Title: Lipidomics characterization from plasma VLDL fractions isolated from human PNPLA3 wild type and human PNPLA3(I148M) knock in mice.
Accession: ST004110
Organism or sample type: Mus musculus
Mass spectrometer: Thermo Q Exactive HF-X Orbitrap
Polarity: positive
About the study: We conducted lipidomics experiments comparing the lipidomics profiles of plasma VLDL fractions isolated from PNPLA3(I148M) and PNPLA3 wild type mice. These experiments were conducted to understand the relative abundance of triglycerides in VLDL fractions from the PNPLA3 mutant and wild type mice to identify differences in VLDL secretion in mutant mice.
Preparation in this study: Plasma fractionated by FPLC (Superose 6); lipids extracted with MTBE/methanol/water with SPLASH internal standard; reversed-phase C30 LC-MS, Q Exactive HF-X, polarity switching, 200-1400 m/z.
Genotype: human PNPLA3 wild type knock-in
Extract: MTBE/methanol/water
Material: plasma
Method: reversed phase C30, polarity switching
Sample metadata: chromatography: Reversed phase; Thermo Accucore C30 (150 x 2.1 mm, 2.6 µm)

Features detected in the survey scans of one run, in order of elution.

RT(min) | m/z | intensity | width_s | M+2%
24.58 | 354.2850 | 1.5e5 | 12 | -
24.58 | 310.1123 | 1.4e5 | 18 | -
24.59 | 279.1576 | 1.6e5 | 11 | -
24.59 | 674.6201 | 1.4e5 | 5 | -
24.61 | 341.2300 | 1.4e5 | 17 | -
24.62 | 294.9389 | 1.9e5 | 50 | -
24.62 | 1182.1844 | 1.9e5 | 22 | -
24.65 | 250.1297 | 1.4e5 | 16 | -
24.65 | 252.1453 | 1.4e5 | 11 | -
24.67 | 765.7198 | 2.0e5 | 54 | -
24.67 | 243.0195 | 1.6e5 | 19 | -
24.67 | 278.2690 | 1.5e5 | 7 | -
24.67 | 686.4397 | 1.3e5 | 8 | -
24.68 | 331.1125 | 4.8e5 | 250 | -
24.68 | 551.2409 | 3.8e5 | 115 | -
24.68 | 1099.0928 | 3.7e5 | 186 | -
24.68 | 438.2278 | 3.2e5 | 152 | -
24.68 | 356.2853 | 2.5e5 | 110 | -
24.68 | 875.7560 | 1.6e5 | 11 | -
24.68 | 212.1759 | 1.5e5 | 6 | -
24.70 | 937.0058 | 2.8e5 | 152 | -
24.70 | 425.2873 | 2.6e5 | 44 | -
24.70 | 243.1566 | 2.3e5 | 96 | -
24.70 | 524.3674 | 1.8e5 | 5 | -
24.70 | 547.2891 | 1.7e5 | 46 | -
24.70 | 224.9448 | 1.7e5 | 8 | -
24.70 | 257.1360 | 1.6e5 | 11 | -
24.70 | 320.1464 | 1.4e5 | 7 | -
24.70 | 264.1810 | 1.4e5 | 8 | -
24.71 | 210.0850 | 1.9e5 | 26 | -
24.71 | 440.3137 | 1.8e5 | 8 | -
24.71 | 263.1866 | 1.7e5 | 13 | -
24.71 | 990.8658 | 1.6e5 | 34 | -
24.71 | 335.9782 | 1.5e5 | 9 | -
24.71 | 329.0051 | 1.5e5 | 5 | -
24.72 | 469.3935 | 1.6e5 | 20 | -
24.74 | 1154.1535 | 2.7e5 | 101 | -
24.74 | 740.5775 | 2.4e5 | 28 | -
24.74 | 658.5111 | 2.2e5 | 17 | -
24.74 | 444.3239 | 2.1e5 | 59 | -
24.74 | 249.1329 | 1.9e5 | 11 | -
24.74 | 321.2644 | 1.8e5 | 28 | -
24.74 | 267.1437 | 1.6e5 | 5 | -
24.74 | 241.1161 | 1.6e5 | 8 | -
24.74 | 339.2504 | 1.5e5 | 16 | -
24.74 | 453.3981 | 1.5e5 | 15 | -
24.74 | 288.1301 | 1.5e5 | 12 | -
24.74 | 499.4042 | 1.5e5 | 9 | -
24.74 | 365.1550 | 1.4e5 | 5 | -
24.75 | 313.1168 | 2.7e5 | 152 | -
24.75 | 218.1081 | 2.1e5 | 65 | -
24.75 | 214.1802 | 1.7e5 | 35 | -
24.75 | 549.4821 | 1.7e5 | 17 | -
24.75 | 281.1722 | 1.5e5 | 13 | -
24.75 | 254.1613 | 1.3e5 | 10 | -
24.77 | 349.2346 | 1.8e5 | 10 | -
24.77 | 535.5030 | 1.5e5 | 5 | -
24.77 | 215.1390 | 1.5e5 | 20 | -
24.77 | 309.1672 | 1.4e5 | 52 | -
24.78 | 276.1068 | 4.4e5 | 152 | -
24.78 | 341.1569 | 2.2e5 | 81 | -
24.78 | 261.1962 | 1.9e5 | 29 | -
24.78 | 419.3152 | 1.9e5 | 17 | -
24.78 | 791.6904 | 1.8e5 | 7 | -
24.78 | 669.6288 | 1.7e5 | 5 | -
24.78 | 537.5062 | 1.7e5 | 66 | -
24.78 | 259.1517 | 1.5e5 | 10 | -
24.78 | 296.1331 | 1.4e5 | 7 | -
24.80 | 415.2113 | 3.3e5 | 242 | -
24.80 | 533.5410 | 2.0e5 | 31 | -
24.80 | 216.1595 | 1.8e5 | 19 | -
24.80 | 278.1602 | 1.7e5 | 47 | -
24.80 | 263.1116 | 1.5e5 | 26 | -
24.80 | 571.4619 | 1.4e5 | 7 | -
24.81 | 337.1045 | 3.5e5 | 152 | -
24.81 | 740.7014 | 2.1e5 | 66 | -
24.83 | 437.1936 | 2.7e5 | 146 | -
24.83 | 908.9744 | 1.7e5 | 18 | -
24.84 | 286.2376 | 1.8e5 | 94 | -
24.84 | 1013.9956 | 1.7e5 | 10 | -
24.84 | 335.9782 | 1.5e5 | 5 | -
24.86 | 365.1360 | 2.7e5 | 149 | -
24.86 | 217.1197 | 2.0e5 | 4 | -
24.86 | 272.1857 | 1.6e5 | 28 | -
24.86 | 565.5374 | 1.5e5 | 5 | -
24.87 | 232.1122 | 3.9e5 | 243 | -
24.87 | 283.2244 | 3.6e5 | 151 | -
24.87 | 378.3206 | 1.7e5 | 7 | -
24.87 | 338.2175 | 1.6e5 | 10 | -
24.88 | 269.0647 | 4.1e5 | 152 | -
24.88 | 367.1710 | 1.6e5 | 9 | -
24.88 | 351.2138 | 1.5e5 | 4 | -
24.88 | 311.2078 | 1.3e5 | 9 | -
24.90 | 989.8627 | 3.0e5 | 112 | -
24.90 | 667.6628 | 1.9e5 | 80 | -
24.90 | 757.6935 | 1.9e5 | 42 | -
24.90 | 291.2538 | 1.8e5 | 10 | -
24.90 | 524.3674 | 1.6e5 | 9 | -
24.91 | 409.1984 | 2.6e5 | 145 | -
24.91 | 224.9455 | 2.1e5 | 10 | -
